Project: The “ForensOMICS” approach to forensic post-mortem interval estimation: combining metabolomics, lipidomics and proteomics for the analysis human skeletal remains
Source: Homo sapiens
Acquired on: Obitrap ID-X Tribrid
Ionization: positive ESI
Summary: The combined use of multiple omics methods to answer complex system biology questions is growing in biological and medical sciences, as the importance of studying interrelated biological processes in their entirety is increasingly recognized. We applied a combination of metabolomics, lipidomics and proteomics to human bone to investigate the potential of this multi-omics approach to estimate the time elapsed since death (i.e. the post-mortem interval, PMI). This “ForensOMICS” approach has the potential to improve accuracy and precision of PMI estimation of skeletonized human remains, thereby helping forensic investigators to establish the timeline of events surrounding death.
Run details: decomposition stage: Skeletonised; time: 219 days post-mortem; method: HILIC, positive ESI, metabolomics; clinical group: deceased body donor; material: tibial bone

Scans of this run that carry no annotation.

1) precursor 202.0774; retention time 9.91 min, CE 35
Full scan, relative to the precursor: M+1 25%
114.0723,4; 123.1654,3; 202.0773,100.

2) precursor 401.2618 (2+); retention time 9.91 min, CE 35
89.0592,23; 92.8372,9; 103.5552,11; 104.0174,12; 111.3402,16; 119.7561,12; 121.4198,12; 121.6102,12; 122.9873,13; 133.0855,26; 138.3372,14; 143.6695,16; 153.3249,15; 171.5951,15; 173.4602,100; 173.4677,21; 177.1119,17; 197.4451,17; 248.7553,18; 422.1928,21; 423.9040,20; 541.8715,20; 584.7923,23; 704.4072,24.

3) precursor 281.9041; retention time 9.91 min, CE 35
87.0861,40; 90.9763,100; 217.2074,34.

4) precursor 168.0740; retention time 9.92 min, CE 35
55.0690,39; 84.9594,100; 89.0344,35; 99.9863,33; 125.1617,33; 158.0506,35; 168.0741,65.

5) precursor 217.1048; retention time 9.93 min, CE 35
66.9117,13; 80.9476,100; 98.9246,16; 217.1048,46.

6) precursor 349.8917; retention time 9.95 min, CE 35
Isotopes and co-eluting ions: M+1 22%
90.9764,100; 121.8564,33; 137.8434,41.

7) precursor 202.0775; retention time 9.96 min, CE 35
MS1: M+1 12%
55.0511,3; 118.9407,3; 166.8668,4; 176.8002,3; 202.0772,100.

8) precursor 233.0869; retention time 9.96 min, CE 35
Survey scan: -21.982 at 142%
56.7631,14; 93.4393,16; 122.9150,17; 164.9201,29; 173.4563,28; 173.4655,39; 175.7308,17; 233.0868,100.

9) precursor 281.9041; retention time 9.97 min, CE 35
56.8948,74; 66.0257,68; 86.0283,76; 90.9763,100; 98.0140,68; 99.9793,75; 124.1472,69; 130.8822,65; 132.9868,67; 143.0687,66.

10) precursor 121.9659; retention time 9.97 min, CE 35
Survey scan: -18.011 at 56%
52.6506,68; 53.1374,100; 54.2193,69; 62.7522,67; 72.2205,75; 104.1955,71; 114.0999,67.

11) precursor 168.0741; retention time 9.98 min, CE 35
55.1361,37; 56.7610,40; 59.9432,33; 77.6133,42; 79.5582,36; 84.9595,100; 87.6896,39.

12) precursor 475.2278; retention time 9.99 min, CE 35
70.9492,15; 82.0950,15; 86.0176,14; 147.9788,16; 191.1099,15; 222.2272,15; 475.2273,100.

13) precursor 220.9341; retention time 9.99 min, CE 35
55.0310,29; 90.9764,100; 91.0539,26; 121.9065,26; 124.0477,25.

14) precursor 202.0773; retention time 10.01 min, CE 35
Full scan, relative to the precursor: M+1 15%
70.9125,3; 152.9073,3; 164.9942,3; 202.0771,100.

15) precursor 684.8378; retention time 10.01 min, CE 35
89.0594,11; 133.0853,14; 136.0753,11; 154.8889,10; 161.8943,8; 254.9971,8; 264.0139,8; 290.2842,8; 348.9491,10; 401.7675,9; 512.2846,9; 615.7922,8; 684.8368,100.

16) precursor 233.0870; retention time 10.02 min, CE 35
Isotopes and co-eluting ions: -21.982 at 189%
59.0158,21; 124.0773,22; 159.1411,22; 164.9204,55; 192.9266,20; 233.0869,100.

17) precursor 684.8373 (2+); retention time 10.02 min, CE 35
124.3750,12; 131.0803,12; 136.0752,14; 136.6906,12; 137.8578,13; 142.9952,16; 147.3398,21; 147.3490,25; 147.3575,37; 147.3680,24; 147.3763,24; 147.5487,12; 173.4561,18; 173.4635,34; 175.8961,17; 304.2540,17; 326.1962,16; 377.1037,19; 431.7550,17; 582.1886,18; 684.8376,100; 769.2931,21; 917.4263,20; 1010.5899,21; 1060.6975,19; 1140.0844,21; 1204.3992,21; 1337.8774,20; 1369.5057,19.

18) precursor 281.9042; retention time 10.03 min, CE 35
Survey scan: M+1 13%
84.0846,42; 87.0438,55; 90.9763,100; 102.9035,53; 104.9983,55.

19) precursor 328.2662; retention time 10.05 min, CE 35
59.9430,18; 75.0259,35; 93.0363,61; 98.9838,100; 117.0726,38; 141.1230,19; 171.1906,30.

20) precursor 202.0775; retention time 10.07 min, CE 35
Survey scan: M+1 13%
59.0332,3; 78.9356,3; 80.0885,3; 97.0378,3; 139.1484,3; 189.8738,3; 202.0771,100.

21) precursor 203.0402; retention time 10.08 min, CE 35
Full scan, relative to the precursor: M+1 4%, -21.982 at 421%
62.9815,16; 69.9956,9; 120.0028,22; 176.1301,11; 203.0398,100.

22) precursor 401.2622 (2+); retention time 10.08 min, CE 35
89.0593,48; 93.9854,24; 95.3018,28; 107.9991,28; 119.7574,33; 124.2905,31; 125.9996,30; 130.5606,31; 133.0856,70; 138.3317,36; 138.6994,36; 162.2448,37; 173.4559,90; 173.4648,89; 192.3547,45; 203.0392,100; 444.9032,52; 550.7645,52.

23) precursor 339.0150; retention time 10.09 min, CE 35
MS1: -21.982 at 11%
120.0027,5; 181.0579,12; 203.0398,100; 225.9503,5; 240.9485,6; 288.0332,6.

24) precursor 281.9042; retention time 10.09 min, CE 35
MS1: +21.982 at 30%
59.0490,42; 60.0308,40; 66.0914,45; 90.9763,100.

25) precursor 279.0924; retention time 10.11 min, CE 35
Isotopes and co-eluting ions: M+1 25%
56.0015,96; 75.9144,90; 90.8844,91; 143.9698,100.

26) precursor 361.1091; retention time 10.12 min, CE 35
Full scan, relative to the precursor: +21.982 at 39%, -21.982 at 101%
120.0029,5; 185.0295,5; 203.0396,100.

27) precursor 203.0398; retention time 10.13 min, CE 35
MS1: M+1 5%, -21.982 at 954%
62.9814,34; 120.0028,32; 121.9578,5; 122.0473,5; 141.0395,6; 164.1444,4; 185.0290,10; 203.0398,100.

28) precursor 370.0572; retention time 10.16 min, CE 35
61.0170,12; 71.0852,18; 121.0643,30; 132.8286,12; 187.9138,12; 200.0259,12; 227.1274,44; 229.9980,16; 231.0061,15; 370.0573,100.

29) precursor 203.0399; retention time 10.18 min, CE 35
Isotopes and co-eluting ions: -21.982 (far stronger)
62.9814,41; 85.9061,7; 120.0028,25; 185.0293,11; 203.0398,100.

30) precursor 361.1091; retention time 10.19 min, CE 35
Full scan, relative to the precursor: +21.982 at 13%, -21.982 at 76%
74.0293,5; 120.0028,5; 167.0519,5; 203.0398,100; 325.8718,5.

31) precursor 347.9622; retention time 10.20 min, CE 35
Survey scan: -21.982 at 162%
68.4154,44; 80.3064,42; 84.6228,51; 105.0694,53; 173.4586,100; 189.7549,50; 202.1167,46; 202.2422,49.

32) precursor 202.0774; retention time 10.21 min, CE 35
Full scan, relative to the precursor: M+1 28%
54.8999,3; 59.0509,3; 78.9804,3; 125.8752,3; 168.0404,3; 202.0771,100.

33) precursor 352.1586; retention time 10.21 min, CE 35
62.9672,25; 66.0346,34; 101.0596,30; 135.0350,30; 286.7555,33; 352.1587,100.

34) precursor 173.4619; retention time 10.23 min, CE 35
64.0970,3; 70.0648,100; 116.0702,92.

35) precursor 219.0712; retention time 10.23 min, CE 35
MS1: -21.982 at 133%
71.6085,16; 86.5858,15; 100.3296,15; 147.3333,15; 147.3408,18; 147.3504,27; 147.3595,38; 147.3688,16; 147.3774,20; 173.4637,36; 188.5536,19; 219.0711,100.

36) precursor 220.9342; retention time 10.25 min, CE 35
68.6567,27; 75.3358,21; 90.2458,25; 90.5809,22; 90.9763,100; 111.9855,24; 114.6674,20; 115.4534,24; 118.4583,29; 133.2358,22; 157.2894,21; 164.9116,22; 173.4565,76; 173.4656,61.

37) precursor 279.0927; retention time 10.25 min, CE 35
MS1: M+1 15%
70.0762,97; 110.8632,95; 205.1164,100; 239.8283,91; 268.0843,99.

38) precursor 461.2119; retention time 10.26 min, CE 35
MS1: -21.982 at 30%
153.1806,5; 271.8249,6; 319.1367,8; 339.2910,6; 369.8697,6; 461.2117,100.

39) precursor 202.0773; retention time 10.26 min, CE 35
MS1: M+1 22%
54.3811,3; 56.4792,4; 57.6954,3; 67.5474,3; 80.7557,4; 87.8568,3; 95.4434,3; 117.0479,4; 173.4577,13; 202.0772,100.

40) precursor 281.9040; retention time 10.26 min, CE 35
59.0084,69; 59.9082,75; 63.0577,62; 70.0101,71; 90.9761,100; 93.1047,62; 103.1273,68; 155.9526,78; 243.9309,74; 248.1875,64.
